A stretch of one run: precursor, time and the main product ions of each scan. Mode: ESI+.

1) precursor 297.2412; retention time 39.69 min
strong (>30%): 113.875 117.115 133.088 148.981 201.111 212.143 287.327 295.106 295.727

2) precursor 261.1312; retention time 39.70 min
strong (>30%): 139.014 230.975 259.123 259.312 261.132
medium (5-30%): 184.238 223.107

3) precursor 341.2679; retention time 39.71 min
strong (>30%): 341.266
medium (5-30%): 135.110 184.073 207.134 229.271 309.147 310.147 339.231 339.259 339.307

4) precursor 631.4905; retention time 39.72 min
strong (>30%): 178.122 289.905 356.203 604.462 628.737 628.775 629.022 629.369 629.453 631.491

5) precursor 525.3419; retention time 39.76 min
strong (>30%): 525.340
medium (5-30%): 121.107 216.150 240.136 388.306 399.208 461.337 489.345 522.351 522.601

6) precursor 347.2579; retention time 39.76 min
strong (>30%): 95.061 106.069 161.106 174.088 207.145 218.178 251.104 304.150 307.258 345.203

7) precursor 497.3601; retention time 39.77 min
strong (>30%): 495.338 497.354
medium (5-30%): 151.071 161.055 167.066 177.078 204.791 429.334 431.376 495.291

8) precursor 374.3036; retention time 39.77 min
strong (>30%): 174.124 205.118 283.133 374.302
medium (5-30%): 277.209 308.227 334.216 339.131 354.273 372.242

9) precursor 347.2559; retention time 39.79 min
strong (>30%): 347.256
medium (5-30%): 130.066 146.098 184.068 261.115 329.233 331.315 344.220 345.156 345.260

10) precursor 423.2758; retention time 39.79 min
strong (>30%): 139.115 140.137 151.073 176.145 177.142 188.112 207.177 231.174 408.329 423.276

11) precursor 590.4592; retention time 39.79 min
strong (>30%): 202.122 294.113 300.158 350.172 454.343 525.336 574.432 576.432 587.392 587.500

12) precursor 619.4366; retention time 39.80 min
strong (>30%): 617.389 619.433
medium (5-30%): 247.832 273.178 311.218 311.251 604.481 616.481 617.474 617.536

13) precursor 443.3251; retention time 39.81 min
strong (>30%): 443.327
medium (5-30%): 134.065 149.086 151.077 175.163 273.218 410.809 440.372 441.316 441.355

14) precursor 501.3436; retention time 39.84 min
strong (>30%): 167.065 427.368 431.347 432.377 475.406 498.314 498.367 499.281 499.357 501.339

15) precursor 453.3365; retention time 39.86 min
strong (>30%): 152.077 269.158 286.338 310.123 332.112 377.212 413.261 437.215 451.299 453.330

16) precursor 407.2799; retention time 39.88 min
strong (>30%): 407.275
medium (5-30%): 106.080 175.104 180.142 184.072 213.077 219.180 244.264 339.248 405.370

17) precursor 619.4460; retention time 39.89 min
strong (>30%): 335.207 443.326 617.413 617.512 619.449
medium (5-30%): 319.219 333.243 389.257 617.450 617.475

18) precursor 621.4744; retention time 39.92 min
strong (>30%): 263.259 619.437
medium (5-30%): 202.119 211.088 281.239 313.279 443.305 605.481 618.437 618.474

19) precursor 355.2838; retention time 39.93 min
strong (>30%): 355.281
medium (5-30%): 111.119 114.094 245.085 263.235 309.249 332.314 333.297 337.278 353.324

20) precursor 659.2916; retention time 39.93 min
strong (>30%): 656.486 657.480 657.520 659.287
medium (5-30%): 163.098 259.164 345.244 463.407 525.337 657.428

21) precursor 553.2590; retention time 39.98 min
strong (>30%): 553.254
medium (5-30%): 167.035 177.115 219.139 266.278 419.203 533.279 538.282 550.620 550.908

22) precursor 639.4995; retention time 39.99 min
strong (>30%): 184.127 232.137 496.832 581.235 635.640 636.394 636.959 637.293 637.376 639.490

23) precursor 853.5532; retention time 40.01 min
strong (>30%): 851.574 853.547
medium (5-30%): 377.272 429.329 475.808 553.253 553.285 820.755 840.589 850.532

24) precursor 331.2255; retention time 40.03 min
strong (>30%): 331.224
medium (5-30%): 98.944 129.073 157.076 173.137 213.167 240.269 246.157 269.219 281.766

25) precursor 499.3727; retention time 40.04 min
strong (>30%): 194.997 216.094 294.190 326.296 360.203 456.388 484.307 497.362 497.825 499.369

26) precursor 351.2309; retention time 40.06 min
strong (>30%): 159.078 184.072 184.095 263.229 286.236 313.291 335.284 335.847 349.185
medium (5-30%): 307.289

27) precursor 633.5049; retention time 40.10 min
strong (>30%): 631.437 633.505
medium (5-30%): 183.176 254.853 351.250 352.274 402.270 457.226 496.458 630.449

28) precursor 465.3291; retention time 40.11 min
strong (>30%): 166.830 190.133 209.125 217.119 395.338 450.271 459.943 462.300 463.298 465.336

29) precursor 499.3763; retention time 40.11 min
strong (>30%): 484.310 497.347 499.372
medium (5-30%): 289.175 319.152 347.161 485.311 490.287 496.840 497.844

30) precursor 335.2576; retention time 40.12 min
strong (>30%): 333.280 335.253
medium (5-30%): 135.001 138.078 240.287 241.277 316.249 333.058 333.163 333.325

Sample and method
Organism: Mus musculus
Mass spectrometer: maXis
Sample: material: feces
Data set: Autism MIA mouse model 20140808
Repository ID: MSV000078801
